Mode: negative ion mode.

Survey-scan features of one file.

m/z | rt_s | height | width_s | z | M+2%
544.069 | 547 | 7.8e4 | 12 | - | -
405.049 | 547 | 7.3e4 | 9 | - | -
342.077 | 547 | 7.0e4 | 7 | - | -
436.082 | 547 | 7.0e4 | 4 | - | -
545.070 | 547 | 6.9e4 | 4 | - | -
356.032 | 547 | 6.3e4 | 6 | - | -
390.999 | 548 | 6.4e4 | 11 | - | -
124.007 | 548 | 5.8e5 | 12 | - | -
86.000 | 548 | 5.7e5 | 4 | - | -
348.063 | 548 | 5.5e5 | 12 | - | -
540.054 | 548 | 4.0e5 | 11 | - | -
392.037 | 548 | 1.9e5 | 9 | - | -
551.070 | 548 | 1.7e5 | 4 | - | -
377.043 | 548 | 1.4e5 | 7 | - | -
519.096 | 548 | 1.4e5 | 4 | - | -
461.075 | 548 | 1.1e5 | 10 | - | -
373.028 | 548 | 1.0e5 | 6 | - | -
358.866 | 549 | 4.3e4 | 6 | - | -
361.057 | 550 | 2.8e5 | 4 | - | -
300.040 | 550 | 2.1e5 | 12 | - | -
421.078 | 550 | 1.5e5 | 4 | - | -
322.022 | 551 | 6.2e4 | 13 | - | -
392.065 | 551 | 3.5e5 | 15 | - | -
390.037 | 551 | 3.3e5 | 12 | - | -
351.029 | 551 | 2.8e5 | 6 | - | -
357.028 | 551 | 2.6e5 | 4 | - | -
543.061 | 551 | 2.1e5 | 28 | - | -
417.046 | 552 | 4.1e4 | 18 | - | -
359.028 | 552 | 5.2e5 | 7 | - | -
550.061 | 552 | 2.5e5 | 25 | - | -
351.232 | 554 | 5.1e5 | 16 | - | -
72.993 | 555 | 3.7e5 | 10 | - | -
419.010 | 555 | 3.6e5 | 4 | - | -
440.085 | 555 | 3.3e5 | 4 | - | -
394.018 | 555 | 3.1e5 | 4 | - | -
386.114 | 557 | 9.0e4 | 26 | - | -
377.009 | 557 | 3.9e4 | 22 | - | -
375.015 | 558 | 3.6e5 | 4 | - | -
436.025 | 561 | 8.2e4 | 26 | - | -
534.079 | 561 | 7.1e4 | 34 | - | -
231.063 | 561 | 6.5e4 | 17 | - | -
559.023 | 561 | 5.2e4 | 13 | - | -
571.056 | 561 | 3.2e5 | 18 | - | -
533.060 | 562 | 1.1e5 | 22 | - | -
390.017 | 562 | 6.8e4 | 25 | - | -
381.026 | 562 | 6.7e4 | 23 | - | -
577.033 | 562 | 5.8e4 | 25 | - | -
437.021 | 563 | 5.2e5 | 19 | - | -
418.094 | 563 | 2.6e5 | 6 | - | -
351.029 | 564 | 1.6e5 | 6 | - | -
557.060 | 564 | 8.0e4 | 26 | - | -
551.035 | 564 | 7.4e4 | 19 | 1 | -
352.038 | 564 | 6.6e4 | 23 | - | -
423.080 | 564 | 5.3e4 | 12 | - | -
573.018 | 564 | 4.9e4 | 13 | - | -
455.086 | 564 | 5.6e5 | 10 | 1 | -
311.063 | 564 | 4.4e5 | 6 | - | -
452.980 | 564 | 3.7e5 | 4 | - | -
350.888 | 564 | 3.5e5 | 6 | - | -
422.100 | 564 | 3.4e5 | 4 | - | -
438.025 | 565 | 6.3e4 | 23 | - | -
330.980 | 565 | 4.4e4 | 15 | - | -
565.038 | 567 | 1.1e5 | 23 | - | -
682.134 | 567 | 7.5e4 | 18 | 1 | -
454.089 | 567 | 6.2e4 | 16 | - | -
587.029 | 567 | 4.7e4 | 22 | - | -
351.245 | 567 | 4.7e4 | 9 | - | -
536.079 | 567 | 4.3e5 | 4 | - | -
348.064 | 568 | 5.5e5 | 16 | - | -
542.065 | 568 | 7.2e4 | 32 | - | -
551.058 | 568 | 5.3e4 | 6 | 1 | -
351.087 | 569 | 3.3e5 | 16 | - | -
361.059 | 570 | 1.6e5 | 13 | - | -
535.076 | 570 | 4.3e5 | 32 | - | -
350.880 | 570 | 3.7e5 | 4 | 1 | -
337.042 | 570 | 2.7e5 | 4 | - | -
355.067 | 570 | 2.6e5 | 4 | - | -
505.095 | 571 | 5.8e4 | 15 | - | -
441.071 | 571 | 3.0e5 | 4 | - | -
348.047 | 571 | 2.7e5 | 4 | - | -
483.113 | 573 | 9.7e4 | 13 | - | -
373.029 | 573 | 5.7e5 | 3 | - | -
95.014 | 573 | 2.9e5 | 9 | - | -
309.083 | 573 | 2.9e5 | 4 | - | -
328.060 | 573 | 2.8e5 | 12 | - | -
635.148 | 573 | 2.5e5 | 10 | 1 | -
506.055 | 574 | 6.1e4 | 7 | - | -
504.092 | 574 | 5.6e5 | 11 | - | -
197.007 | 574 | 5.3e5 | 15 | - | -
308.082 | 574 | 3.4e5 | 11 | - | -
152.535 | 574 | 3.4e5 | 13 | - | -
98.967 | 574 | 3.3e5 | 6 | - | -
613.166 | 574 | 3.2e5 | 9 | 1 | -
526.071 | 574 | 2.1e5 | 4 | - | -
350.064 | 574 | 2.1e5 | 18 | - | -
389.034 | 574 | 1.9e5 | 4 | - | -
521.133 | 575 | 8.2e4 | 9 | - | -
104.036 | 576 | 4.9e5 | 9 | - | -
490.096 | 576 | 1.6e5 | 7 | - | -
306.096 | 577 | 9.4e4 | 13 | - | -
329.016 | 577 | 4.0e4 | 10 | - | -
74.025 | 577 | 5.2e5 | 21 | - | -
390.082 | 577 | 4.2e5 | 11 | 1 | -
177.005 | 577 | 3.5e5 | 6 | - | -
407.065 | 577 | 2.8e5 | 16 | - | -
359.021 | 577 | 2.7e5 | 6 | - | -
321.047 | 577 | 2.3e5 | 6 | - | -
481.103 | 577 | 1.9e5 | 4 | - | -
389.054 | 577 | 1.5e5 | 15 | - | -
346.048 | 578 | 2.5e5 | 12 | - | -
288.067 | 578 | 5.4e4 | 15 | - | -
408.060 | 579 | 3.6e5 | 11 | - | -
272.089 | 579 | 3.6e5 | 13 | - | -
390.049 | 579 | 2.1e5 | 7 | - | -
374.054 | 579 | 1.8e5 | 9 | - | -
397.071 | 579 | 1.6e5 | 7 | - | -
275.041 | 579 | 1.4e5 | 6 | - | -
419.011 | 579 | 1.2e5 | 4 | - | -
306.218 | 579 | 1.0e5 | 6 | - | -
665.178 | 580 | 5.0e5 | 12 | 1 | 8
306.059 | 580 | 1.1e5 | 16 | - | -
390.999 | 580 | 5.4e4 | 26 | - | -
201.022 | 580 | 4.6e5 | 28 | - | -
358.092 | 580 | 4.0e5 | 16 | - | -
344.061 | 580 | 3.5e5 | 13 | - | -
168.028 | 580 | 3.1e5 | 13 | - | -
146.000 | 580 | 2.8e5 | 9 | - | -
322.079 | 580 | 2.0e5 | 4 | - | -
238.979 | 580 | 1.6e5 | 6 | - | -
293.176 | 580 | 1.3e5 | 4 | - | -
371.043 | 580 | 1.1e5 | 4 | - | -
332.063 | 580 | 1.0e5 | 6 | - | -
489.143 | 581 | 6.3e4 | 13 | - | -
78.959 | 582 | 4.0e5 | 9 | - | -
175.051 | 582 | 3.7e5 | 6 | - | -
283.265 | 582 | 1.5e5 | 6 | - | -
227.202 | 582 | 8.1e4 | 4 | - | -
317.033 | 582 | 7.6e4 | 12 | - | -
506.148 | 583 | 4.3e4 | 12 | 1 | -
329.113 | 583 | 4.3e5 | 12 | 1 | -
323.063 | 583 | 4.2e5 | 25 | - | -
255.233 | 583 | 3.1e5 | 98 | - | -
76.970 | 583 | 2.6e5 | 37 | - | -
139.004 | 583 | 2.1e5 | 7 | - | -
152.012 | 583 | 1.9e5 | 12 | - | -
218.036 | 583 | 1.5e5 | 12 | - | -
315.082 | 583 | 1.2e5 | 7 | - | -
353.037 | 583 | 1.1e5 | 4 | - | -
317.015 | 583 | 8.1e4 | 4 | - | -
273.025 | 583 | 7.3e4 | 6 | - | -
893.228 | 585 | 5.4e5 | 15 | 1 | -
110.025 | 585 | 4.8e5 | 348 | - | -
147.043 | 585 | 2.7e5 | 9 | - | -
505.144 | 585 | 2.7e5 | 12 | - | -
149.046 | 585 | 2.5e5 | 37 | - | -
242.080 | 585 | 2.5e5 | 12 | - | -
322.079 | 585 | 2.5e5 | 4 | - | -
732.140 | 585 | 2.4e5 | 16 | - | -
489.070 | 585 | 1.7e5 | 25 | - | -
183.062 | 585 | 1.2e5 | 13 | - | -
95.962 | 585 | 1.2e5 | 12 | - | -
357.028 | 585 | 1.2e5 | 22 | - | -
228.065 | 585 | 1.1e5 | 4 | - | -
488.073 | 585 | 7.9e4 | 4 | - | -
438.071 | 585 | 7.9e4 | 21 | - | -
377.073 | 585 | 6.9e4 | 4 | - | -
687.163 | 585 | 6.9e4 | 12 | - | -
566.115 | 585 | 6.5e4 | 10 | - | -
688.216 | 585 | 6.4e4 | 7 | - | -
449.076 | 585 | 6.4e4 | 20 | - | -
359.094 | 585 | 5.7e4 | 10 | - | -
318.053 | 586 | 3.7e5 | 15 | - | -
279.054 | 586 | 2.7e5 | 4 | - | -
307.049 | 586 | 1.5e5 | 5 | - | -
369.058 | 586 | 4.8e5 | 25 | - | -
168.044 | 586 | 4.5e5 | 16 | - | -
193.036 | 586 | 3.7e5 | 15 | - | -
337.042 | 586 | 1.9e5 | 21 | 1 | -
265.057 | 586 | 1.8e5 | 12 | 1 | -
265.020 | 586 | 1.2e5 | 7 | - | -
507.080 | 586 | 9.5e4 | 28 | - | -
324.066 | 586 | 9.3e4 | 6 | - | -
344.049 | 586 | 9.1e4 | 13 | - | -
409.100 | 586 | 8.4e4 | 16 | - | -
315.069 | 586 | 7.0e4 | 4 | - | -
143.035 | 586 | 6.9e4 | 6 | - | -
295.031 | 586 | 6.7e4 | 4 | - | -
508.084 | 586 | 6.2e4 | 4 | - | -
312.066 | 586 | 6.0e4 | 4 | - | -
226.997 | 586 | 6.0e4 | 3 | - | -
284.267 | 586 | 5.1e4 | 4 | - | -
122.985 | 588 | 2.4e5 | 13 | - | -
116.035 | 588 | 1.2e5 | 9 | - | -
556.108 | 588 | 7.1e4 | 16 | - | -
440.074 | 588 | 6.8e4 | 4 | - | -
351.094 | 588 | 6.4e4 | 4 | - | -
551.121 | 588 | 6.2e4 | 4 | - | -
339.058 | 589 | 4.8e5 | 15 | 1 | 13
212.021 | 589 | 1.1e5 | 9 | - | -
568.131 | 589 | 1.0e5 | 15 | - | -
122.025 | 589 | 9.4e4 | 9 | - | -
280.036 | 589 | 6.9e4 | 4 | - | -
233.155 | 589 | 6.4e4 | 4 | - | -
510.158 | 589 | 5.1e4 | 4 | - | -
295.068 | 589 | 5.1e4 | 4 | - | -
533.115 | 589 | 5.0e4 | 6 | - | -
288.976 | 589 | 4.7e4 | 4 | - | -
433.081 | 589 | 4.4e4 | 4 | - | -
345.065 | 589 | 4.4e4 | 15 | - | -
355.053 | 590 | 7.7e4 | 18 | - | -
130.023 | 590 | 4.4e5 | 34 | - | -
121.030 | 590 | 2.9e5 | 237 | - | -
165.020 | 590 | 2.9e5 | 407 | - | -
261.073 | 590 | 2.6e5 | 12 | - | -
98.025 | 590 | 2.4e5 | 78 | - | -
372.039 | 590 | 1.7e5 | 18 | - | -
118.999 | 590 | 1.7e5 | 13 | - | -
233.031 | 590 | 1.5e5 | 9 | - | -
88.012 | 590 | 1.3e5 | 13 | - | -
200.025 | 590 | 1.3e5 | 6 | - | -
261.062 | 590 | 1.0e5 | 22 | - | -
454.102 | 590 | 9.3e4 | 18 | - | -
111.020 | 590 | 9.1e4 | 12 | - | -
367.244 | 590 | 6.0e4 | 3 | - | -
370.061 | 590 | 5.8e4 | 25 | - | -
373.059 | 590 | 5.8e4 | 6 | - | -
533.138 | 590 | 5.6e4 | 4 | - | -
386.113 | 590 | 5.5e4 | 4 | - | -
279.072 | 590 | 5.3e4 | 4 | - | -
303.036 | 590 | 4.8e4 | 6 | - | -
235.046 | 590 | 4.7e4 | 7 | - | -
293.052 | 590 | 4.7e4 | 16 | - | -
294.180 | 590 | 4.4e4 | 4 | - | -
130.051 | 592 | 4.0e5 | 13 | - | -
177.041 | 592 | 1.8e5 | 37 | - | -
189.004 | 592 | 1.8e5 | 21 | - | -
550.118 | 592 | 1.6e5 | 15 | - | -
130.015 | 592 | 1.2e5 | 39 | - | -
334.127 | 592 | 1.2e5 | 9 | - | -
348.075 | 592 | 1.0e5 | 7 | - | -
256.237 | 592 | 6.5e4 | 10 | - | -
320.063 | 592 | 6.3e4 | 4 | - | -
231.052 | 592 | 5.7e4 | 6 | - | -
259.046 | 592 | 5.0e4 | 6 | - | -
479.085 | 592 | 4.8e4 | 6 | - | -
358.866 | 592 | 4.4e4 | 4 | - | -
287.042 | 592 | 4.3e4 | 4 | - | -
543.060 | 592 | 4.2e4 | 6 | - | -
350.074 | 593 | 2.9e5 | 10 | - | -
119.035 | 593 | 4.4e5 | 53 | - | -
248.974 | 593 | 3.1e5 | 9 | - | -
116.983 | 593 | 3.1e5 | 38 | - | -
278.999 | 593 | 2.4e5 | 19 | - | -
175.051 | 593 | 2.1e5 | 6 | - | -
300.050 | 593 | 1.3e5 | 10 | - | -
84.009 | 593 | 1.1e5 | 54 | - | -
123.902 | 593 | 1.1e5 | 6 | - | -
96.009 | 593 | 1.0e5 | 9 | - | -
367.077 | 593 | 8.7e4 | 15 | - | -
227.202 | 593 | 7.5e4 | 4 | - | -
343.092 | 593 | 7.3e4 | 7 | - | -
278.003 | 593 | 7.1e4 | 18 | - | -
321.028 | 593 | 4.7e4 | 4 | - | -
347.079 | 593 | 4.5e4 | 4 | - | -
230.987 | 593 | 4.5e4 | 4 | - | -
444.974 | 593 | 4.4e4 | 6 | - | -
380.978 | 593 | 4.1e4 | 4 | - | -
358.057 | 593 | 4.0e4 | 3 | - | -
425.087 | 595 | 6.8e4 | 12 | - | -
83.014 | 595 | 4.0e5 | 16 | - | -
78.959 | 595 | 3.5e5 | 4 | - | -
88.040 | 595 | 1.2e5 | 12 | - | -
889.209 | 595 | 1.0e5 | 6 | - | -
157.051 | 595 | 9.2e4 | 6 | - | -
462.079 | 595 | 5.3e4 | 18 | - | -
241.218 | 595 | 4.2e4 | 7 | - | -
398.059 | 595 | 4.0e4 | 3 | - | -
706.142 | 596 | 2.3e5 | 9 | - | -
307.048 | 596 | 1.7e5 | 4 | - | -
377.043 | 596 | 1.2e5 | 24 | 1 | -
115.077 | 596 | 9.6e4 | 78 | - | -
330.047 | 596 | 8.9e4 | 20 | - | -
380.065 | 596 | 8.9e4 | 14 | - | -
374.087 | 596 | 8.6e4 | 4 | - | -
354.058 | 596 | 7.3e4 | 4 | - | -
145.051 | 596 | 6.7e4 | 10 | - | -
500.073 | 596 | 6.7e4 | 4 | - | -
551.070 | 596 | 6.3e4 | 13 | - | -
366.069 | 596 | 6.0e4 | 24 | - | -
272.054 | 596 | 6.0e4 | 4 | - | -
384.995 | 596 | 5.9e4 | 4 | - | -
280.983 | 596 | 5.6e4 | 7 | - | -
254.249 | 596 | 5.6e4 | 4 | - | -
546.099 | 596 | 5.5e4 | 18 | - | -
312.066 | 596 | 5.4e4 | 6 | - | -
480.089 | 596 | 5.0e4 | 4 | - | -
329.016 | 596 | 4.9e4 | 4 | - | -
521.061 | 596 | 4.6e4 | 4 | - | -
526.108 | 596 | 4.2e4 | 6 | - | -
530.105 | 598 | 2.0e5 | 14 | 1 | -
363.057 | 598 | 7.4e4 | 15 | - | -
558.067 | 598 | 5.6e4 | 11 | - | -
435.079 | 598 | 3.6e5 | 15 | 1 | -
174.961 | 598 | 3.6e5 | 4 | - | -
369.021 | 598 | 2.8e5 | 14 | - | -
478.091 | 598 | 2.6e5 | 13 | - | -
360.027 | 598 | 1.9e5 | 18 | - | -
354.073 | 598 | 1.2e5 | 12 | - | -
174.013 | 598 | 1.2e5 | 15 | - | -
171.140 | 598 | 1.1e5 | 52 | - | -
364.070 | 598 | 8.7e4 | 17 | - | -
354.029 | 598 | 7.0e4 | 13 | - | -
402.050 | 598 | 6.5e4 | 30 | - | -
407.007 | 598 | 4.7e4 | 13 | - | -
289.038 | 598 | 4.1e4 | 3 | - | -
376.042 | 599 | 5.7e5 | 32 | - | -
248.984 | 599 | 2.0e5 | 13 | - | -
702.123 | 599 | 1.5e5 | 12 | - | -
302.052 | 599 | 1.4e5 | 12 | - | -
526.087 | 599 | 1.2e5 | 11 | 1 | -
425.017 | 599 | 1.2e5 | 9 | - | -
142.051 | 599 | 1.1e5 | 68 | - | -
130.088 | 599 | 9.8e4 | 63 | - | -
373.023 | 599 | 7.6e4 | 10 | - | -
349.019 | 599 | 6.1e4 | 7 | - | -
424.055 | 599 | 6.1e4 | 9 | - | -
259.047 | 599 | 5.9e4 | 6 | - | -
318.061 | 599 | 5.1e4 | 4 | - | -
699.109 | 599 | 4.4e4 | 4 | - | -
672.088 | 599 | 4.2e4 | 4 | - | -
351.007 | 601 | 9.9e4 | 10 | - | -
388.996 | 601 | 8.8e4 | 9 | - | -
541.035 | 601 | 8.4e4 | 10 | - | -
479.094 | 601 | 5.3e4 | 6 | - | -
355.025 | 601 | 2.8e5 | 12 | 1 | -
461.075 | 601 | 2.7e5 | 18 | - | -
365.003 | 601 | 1.9e5 | 11 | - | -
515.034 | 601 | 1.7e5 | 7 | - | -
192.989 | 601 | 1.6e5 | 10 | - | -
477.070 | 601 | 1.5e5 | 7 | - | -
204.999 | 601 | 1.3e5 | 25 | - | -
402.988 | 601 | 1.1e5 | 9 | - | -
406.045 | 601 | 1.0e5 | 18 | - | -
460.079 | 601 | 9.6e4 | 15 | - | -
123.902 | 601 | 8.5e4 | 15 | - | -
453.016 | 601 | 8.3e4 | 18 | - | -
100.987 | 601 | 8.2e4 | 18 | - | -
346.031 | 601 | 7.5e4 | 9 | - | -
370.985 | 601 | 7.2e4 | 12 | - | -
709.033 | 601 | 6.8e4 | 7 | - | -
387.015 | 601 | 6.2e4 | 9 | - | -
125.036 | 601 | 5.8e4 | 6 | - | -
423.023 | 601 | 5.6e4 | 13 | - | -
336.071 | 601 | 5.5e4 | 6 | - | -
234.026 | 601 | 5.2e4 | 9 | - | -
463.055 | 601 | 5.1e4 | 4 | - | -
557.032 | 601 | 4.7e4 | 10 | - | -
404.065 | 601 | 4.4e4 | 4 | - | -
386.019 | 601 | 4.1e4 | 6 | - | -
388.034 | 602 | 6.5e4 | 13 | - | -
493.065 | 602 | 4.6e4 | 16 | - | -
537.016 | 602 | 2.7e5 | 9 | 1 | -
177.004 | 602 | 2.6e5 | 40 | - | -
371.020 | 602 | 1.8e5 | 12 | - | -
175.038 | 602 | 1.6e5 | 6 | - | -
389.033 | 602 | 1.3e5 | 22 | - | -
698.105 | 602 | 1.2e5 | 9 | - | -
366.967 | 602 | 8.2e4 | 8 | - | -
538.979 | 602 | 7.6e4 | 9 | - | -
370.024 | 602 | 6.5e4 | 15 | - | -
483.078 | 602 | 6.2e4 | 4 | - | -
448.104 | 602 | 6.1e4 | 6 | - | -
88.041 | 602 | 5.9e4 | 6 | - | -
143.035 | 602 | 5.4e4 | 7 | - | -
384.977 | 602 | 5.1e4 | 6 | - | -
386.980 | 602 | 5.0e4 | 4 | - | -
421.043 | 602 | 4.9e4 | 6 | - | -
495.080 | 603 | 1.9e5 | 13 | 1 | -
377.018 | 603 | 1.5e5 | 34 | - | -
598.038 | 604 | 2.5e5 | 9 | - | -
527.107 | 604 | 8.0e4 | 11 | 1 | -
523.075 | 604 | 6.4e4 | 24 | - | -
439.055 | 604 | 5.3e4 | 10 | - | -
505.065 | 604 | 5.1e4 | 13 | - | -
280.984 | 604 | 4.8e4 | 7 | - | -
229.012 | 604 | 4.4e4 | 13 | - | -
175.002 | 605 | 1.8e5 | 9 | - | -
279.053 | 605 | 1.7e5 | 3 | - | -
346.057 | 605 | 1.5e5 | 14 | - | -
382.081 | 605 | 1.4e5 | 12 | - | -
114.056 | 605 | 8.9e4 | 62 | - | -
189.041 | 605 | 8.3e4 | 18 | - | -
529.086 | 605 | 8.2e4 | 13 | - | -
511.075 | 605 | 6.7e4 | 15 | - | -
274.057 | 605 | 6.6e4 | 10 | - | -
319.032 | 605 | 6.3e4 | 9 | - | -
494.084 | 605 | 6.3e4 | 9 | - | -
144.031 | 605 | 5.7e4 | 9 | - | -
509.096 | 605 | 5.2e4 | 7 | - | -
104.036 | 605 | 5.0e4 | 16 | - | -
